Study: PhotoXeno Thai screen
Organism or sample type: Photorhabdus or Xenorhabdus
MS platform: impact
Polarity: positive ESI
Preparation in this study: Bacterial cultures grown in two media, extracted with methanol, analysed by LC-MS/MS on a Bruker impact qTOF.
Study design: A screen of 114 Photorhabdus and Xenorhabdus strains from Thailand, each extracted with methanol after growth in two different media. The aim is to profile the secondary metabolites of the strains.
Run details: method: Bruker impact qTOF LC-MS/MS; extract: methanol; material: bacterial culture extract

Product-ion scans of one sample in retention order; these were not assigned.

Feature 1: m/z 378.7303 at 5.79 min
• 115.085 ... 224
• 159.092 ... 602
• 170.092 ... 228
• 188.071 ... 861
• 195.149 ... 228
• 205.098 ... 336
• 220.143 ... 648
• 229.148 ... 2272
• 233.163 ... 323
• 256.166 ... 278
• 285.690 ... 3296
• 286.192 ... 910
• 300.204 ... 283
• 378.730 ... 10000

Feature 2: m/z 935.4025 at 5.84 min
• 232.132 ... 371
• 250.144 ... 1654
• 251.146 ... 312
• 407.181 ... 576
• 425.192 ... 10000
• 426.195 ... 1833
• 427.200 ... 325

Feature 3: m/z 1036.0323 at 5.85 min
• 232.132 ... 361
• 250.144 ... 1367
• 251.149 ... 352
• 407.180 ... 562
• 425.192 ... 10000
• 426.195 ... 2107
• 427.198 ... 544

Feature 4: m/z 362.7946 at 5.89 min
• 100.111 ... 10000
• 101.114 ... 883
• 114.091 ... 622
• 128.106 ... 2418
• 142.085 ... 699
• 156.102 ... 1780
• 199.180 ... 645
• 227.176 ... 897
• 241.192 ... 538
• 244.214 ... 536
• 354.277 ... 1010
• 357.296 ... 581
• 359.226 ... 596
• 362.794 ... 998

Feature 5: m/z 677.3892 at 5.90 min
• 131.070 ... 846
• 133.085 ... 10000
• 155.070 ... 771
• 177.113 ... 4048
• 221.138 ... 1014
• 239.148 ... 920
• 243.122 ... 769
• 287.149 ... 1024
• 327.202 ... 848
• 666.373 ... 1926
• 666.875 ... 1853
• 674.355 ... 3739
• 674.862 ... 1999
• 675.369 ... 1094

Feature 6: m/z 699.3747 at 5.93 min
• 131.069 ... 273
• 133.085 ... 3333
• 177.112 ... 1223
• 221.138 ... 245
• 239.148 ... 250
• 243.123 ... 308
• 327.202 ... 270
• 331.175 ... 289
• 407.183 ... 337
• 688.385 ... 229
• 696.368 ... 575
• 696.874 ... 404
• 697.396 ... 247
• 699.377 ... 10000

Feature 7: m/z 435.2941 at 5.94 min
• 133.085 ... 8013
• 143.117 ... 8481
• 171.113 ... 7358
• 177.112 ... 2395
• 213.160 ... 2534
• 258.145 ... 2217
• 270.181 ... 2866
• 275.171 ... 3608
• 388.256 ... 2795
• 413.277 ... 2820
• 431.255 ... 4619
• 432.208 ... 3425
• 432.708 ... 2744
• 435.295 ... 10000

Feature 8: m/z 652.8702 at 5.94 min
• 131.069 ... 743
• 133.085 ... 10000
• 134.088 ... 875
• 155.070 ... 756
• 175.095 ... 747
• 177.112 ... 4385
• 195.122 ... 804
• 221.139 ... 781
• 239.149 ... 1083
• 243.123 ... 682
• 283.175 ... 1323
• 287.148 ... 678
• 331.175 ... 764
• 371.225 ... 734

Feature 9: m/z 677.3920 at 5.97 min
• 113.058 ... 562
• 131.070 ... 913
• 133.085 ... 10000
• 134.089 ... 592
• 175.097 ... 609
• 177.112 ... 3652
• 195.123 ... 619
• 221.138 ... 962
• 239.149 ... 908
• 243.122 ... 627
• 283.175 ... 851
• 287.149 ... 644
• 327.202 ... 801
• 371.228 ... 648

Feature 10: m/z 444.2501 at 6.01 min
• 133.085 ... 688
• 142.086 ... 933
• 185.166 ... 1790
• 213.160 ... 2365
• 316.060 ... 875
• 326.244 ... 10000
• 327.247 ... 2010
• 398.252 ... 1754
• 398.754 ... 774
• 422.254 ... 1855
• 439.325 ... 797
• 441.298 ... 1171
• 442.350 ... 1276
• 444.249 ... 708

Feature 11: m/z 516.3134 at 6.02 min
• 102.067 ... 2030
• 124.080 ... 1792
• 126.055 ... 1781
• 128.070 ... 1984
• 133.085 ... 10000
• 144.064 ... 2061
• 146.093 ... 1450
• 155.099 ... 1963
• 177.113 ... 4216
• 217.107 ... 1351
• 221.139 ... 1667
• 261.130 ... 1088
• 284.185 ... 1171
• 302.196 ... 3552

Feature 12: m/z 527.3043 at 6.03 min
• 103.037 ... 1390
• 111.043 ... 1223
• 133.085 ... 10000
• 144.076 ... 2052
• 166.092 ... 1508
• 177.112 ... 2295
• 188.103 ... 1039
• 305.158 ... 1298
• 393.207 ... 1549
• 437.238 ... 1005
• 503.599 ... 1458
• 508.583 ... 1768
• 508.925 ... 1248
• 525.291 ... 2712

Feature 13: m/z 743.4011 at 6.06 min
• 131.070 ... 180
• 133.085 ... 2739
• 134.089 ... 183
• 177.112 ... 922
• 221.139 ... 244
• 239.149 ... 176
• 331.175 ... 164
• 525.288 ... 177
• 732.413 ... 341
• 732.914 ... 313
• 740.393 ... 369
• 740.919 ... 501
• 741.425 ... 375
• 743.403 ... 10000

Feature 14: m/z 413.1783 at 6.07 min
• 157.064 ... 944
• 159.045 ... 345
• 159.092 ... 241
• 188.070 ... 440
• 213.149 ... 247
• 215.107 ... 241
• 267.118 ... 275
• 285.129 ... 249
• 299.215 ... 721
• 300.204 ... 311
• 392.252 ... 1404
• 392.755 ... 496
• 393.247 ... 332
• 413.178 ... 10000

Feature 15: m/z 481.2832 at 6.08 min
• 113.058 ... 793
• 133.085 ... 10000
• 134.088 ... 539
• 155.071 ... 591
• 175.097 ... 629
• 177.112 ... 3835
• 195.122 ... 816
• 221.137 ... 1108
• 239.149 ... 762
• 283.175 ... 764
• 327.202 ... 719
• 371.228 ... 718
• 415.253 ... 583
• 481.283 ... 807

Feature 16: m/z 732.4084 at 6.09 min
• 133.085 ... 10000
• 177.112 ... 4236
• 221.138 ... 1207
• 261.131 ... 1084
• 305.158 ... 1110
• 318.173 ... 1097
• 331.175 ... 1092
• 349.184 ... 1711
• 393.209 ... 1628
• 437.237 ... 1462
• 481.262 ... 1901
• 525.290 ... 1316
• 569.315 ... 964
• 732.409 ... 2625

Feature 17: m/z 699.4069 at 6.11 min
• 111.042 ... 1315
• 131.071 ... 1033
• 133.085 ... 10000
• 155.071 ... 1338
• 177.112 ... 5610
• 239.148 ... 998
• 281.078 ... 1478
• 285.146 ... 1068
• 287.150 ... 1302
• 314.197 ... 939
• 327.205 ... 1244
• 371.229 ... 927
• 413.179 ... 4495
• 414.181 ... 1984

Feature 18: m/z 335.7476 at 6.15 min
• 129.101 ... 3655
• 130.085 ... 3667
• 147.112 ... 8965
• 148.115 ... 671
• 171.149 ... 10000
• 172.152 ... 908
• 185.165 ... 7207
• 186.167 ... 768
• 199.144 ... 3887
• 213.160 ... 5728
• 242.186 ... 854
• 260.197 ... 7935
• 261.200 ... 1180
• 312.228 ... 867

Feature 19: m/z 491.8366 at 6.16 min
• 133.085 ... 2252
• 147.112 ... 610
• 177.112 ... 1074
• 185.128 ... 4438
• 213.159 ... 771
• 256.202 ... 1294
• 258.144 ... 613
• 275.171 ... 1232
• 284.196 ... 1522
• 355.270 ... 768
• 383.265 ... 688
• 388.255 ... 1711
• 487.323 ... 694
• 491.836 ... 10000

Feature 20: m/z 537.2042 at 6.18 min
• 95.047 ... 414
• 111.042 ... 580
• 113.058 ... 475
• 131.069 ... 405
• 133.085 ... 4204
• 137.060 ... 331
• 155.069 ... 324
• 177.112 ... 779
• 481.260 ... 348
• 525.287 ... 313
• 532.952 ... 402
• 533.211 ... 1936
• 534.213 ... 1318
• 537.205 ... 10000

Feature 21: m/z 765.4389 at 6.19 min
• 133.085 ... 10000
• 134.088 ... 812
• 175.095 ... 624
• 177.112 ... 4146
• 221.138 ... 1168
• 239.149 ... 610
• 243.122 ... 524
• 265.164 ... 710
• 283.172 ... 615
• 287.149 ... 562
• 327.199 ... 1060
• 331.173 ... 663
• 371.226 ... 768
• 459.281 ... 582

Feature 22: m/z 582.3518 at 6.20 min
• 102.066 ... 1255
• 124.079 ... 1555
• 131.068 ... 925
• 133.085 ... 10000
• 146.092 ... 865
• 155.098 ... 1060
• 177.112 ... 4604
• 199.125 ... 1196
• 221.138 ... 1779
• 243.154 ... 1007
• 250.144 ... 907
• 265.164 ... 1326
• 561.969 ... 972
• 580.290 ... 1166

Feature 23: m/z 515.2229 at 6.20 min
• 111.043 ... 6636
• 133.085 ... 2419
• 149.071 ... 7827
• 155.070 ... 10000
• 173.081 ... 9800
• 193.097 ... 3596
• 217.107 ... 5454
• 219.077 ... 3181
• 255.132 ... 2357
• 259.107 ... 6543
• 303.133 ... 3198
• 321.145 ... 2666
• 365.171 ... 9565
• 366.174 ... 2717

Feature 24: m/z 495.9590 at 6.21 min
• 131.049 ... 9385
• 133.085 ... 10000
• 177.112 ... 3843
• 185.130 ... 3433
• 350.022 ... 4292
• 351.029 ... 2482
• 365.170 ... 5225
• 368.034 ... 7612
• 369.039 ... 3003
• 477.222 ... 7480
• 478.228 ... 3564
• 491.836 ... 8638
• 492.338 ... 9346
• 492.835 ... 3115

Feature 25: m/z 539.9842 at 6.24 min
• 113.059 ... 577
• 131.069 ... 754
• 133.085 ... 10000
• 175.097 ... 533
• 177.112 ... 4346
• 195.123 ... 748
• 221.138 ... 1190
• 239.149 ... 845
• 283.175 ... 916
• 327.201 ... 779
• 371.226 ... 668
• 415.252 ... 675
• 537.206 ... 857
• 539.985 ... 1263

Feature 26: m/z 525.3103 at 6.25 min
• 131.069 ... 1093
• 133.085 ... 10000
• 155.098 ... 1068
• 175.096 ... 733
• 177.112 ... 3745
• 221.139 ... 1393
• 239.149 ... 976
• 327.201 ... 865
• 365.171 ... 1377
• 371.227 ... 1267
• 493.218 ... 1229
• 511.232 ... 1488
• 523.227 ... 787
• 525.313 ... 1655

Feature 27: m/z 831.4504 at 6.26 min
• 113.059 ... 343
• 131.069 ... 492
• 133.085 ... 4995
• 134.090 ... 325
• 175.097 ... 357
• 177.111 ... 1920
• 221.139 ... 511
• 265.166 ... 378
• 327.201 ... 354
• 481.262 ... 309
• 820.461 ... 393
• 828.972 ... 810
• 829.475 ... 640
• 831.454 ... 10000

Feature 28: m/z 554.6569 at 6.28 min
• 113.058 ... 672
• 131.070 ... 781
• 133.085 ... 10000
• 134.089 ... 667
• 175.096 ... 514
• 177.112 ... 3975
• 195.123 ... 538
• 221.139 ... 1086
• 239.149 ... 850
• 283.175 ... 678
• 327.202 ... 654
• 371.228 ... 743
• 415.254 ... 578
• 554.659 ... 1250

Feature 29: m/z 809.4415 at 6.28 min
• 95.049 ... 586
• 111.043 ... 567
• 133.085 ... 10000
• 175.096 ... 1140
• 177.112 ... 5488
• 219.125 ... 618
• 221.139 ... 1577
• 265.165 ... 625
• 279.134 ... 1636
• 283.173 ... 695
• 327.202 ... 844
• 371.230 ... 676
• 489.268 ... 2100
• 809.441 ... 3850

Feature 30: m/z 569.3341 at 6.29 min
• 95.048 ... 576
• 102.066 ... 523
• 131.069 ... 641
• 133.085 ... 10000
• 134.089 ... 822
• 155.099 ... 570
• 177.112 ... 4253
• 195.122 ... 507
• 221.138 ... 1434
• 265.166 ... 526
• 283.176 ... 724
• 326.245 ... 932
• 327.201 ... 594
• 415.252 ... 609
